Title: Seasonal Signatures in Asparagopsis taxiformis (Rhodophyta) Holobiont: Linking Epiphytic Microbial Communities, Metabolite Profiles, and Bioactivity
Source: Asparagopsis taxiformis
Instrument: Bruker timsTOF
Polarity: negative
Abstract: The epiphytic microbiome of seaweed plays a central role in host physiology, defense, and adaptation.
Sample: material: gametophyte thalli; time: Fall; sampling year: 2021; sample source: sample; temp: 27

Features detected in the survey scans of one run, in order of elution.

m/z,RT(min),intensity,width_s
736.909,7.19,1.4e3,7
235.134,7.21,2.0e3,5
594.581,7.21,1.8e3,16
627.036,7.21,1.2e3,8
573.733,7.23,4.9e3,6
577.730,7.23,4.5e3,5
197.155,7.23,4.3e3,5
351.218,7.23,4.2e3,6
672.595,7.23,3.5e3,15
670.597,7.23,3.4e3,12
164.919,7.23,3.1e3,27
820.416,7.23,3.0e3,5
674.594,7.23,2.6e3,14
668.599,7.23,1.7e3,9
576.615,7.25,5.2e3,12
740.463,7.25,4.8e3,8
578.613,7.25,4.7e3,19
738.465,7.25,4.3e3,8
636.533,7.25,3.5e3,9
644.524,7.25,3.2e3,14
736.467,7.25,3.2e3,11
287.223,7.25,3.2e3,56
580.611,7.25,3.0e3,6
547.110,7.25,2.5e3,11
742.461,7.25,2.5e3,18
574.617,7.25,2.5e3,20
786.449,7.25,1.8e3,6
549.109,7.25,1.3e3,5
366.728,7.25,1.2e3,7
644.742,7.27,3.6e3,12
642.742,7.27,2.9e3,12
331.231,7.27,2.0e3,7
319.231,7.27,1.9e3,12
750.522,7.27,1.8e3,11
420.659,7.27,1.7e3,6
418.661,7.27,1.6e3,7
629.034,7.27,1.3e3,11
166.957,7.27,1.2e3,12
712.548,7.29,5.8e3,8
720.541,7.29,5.4e3,8
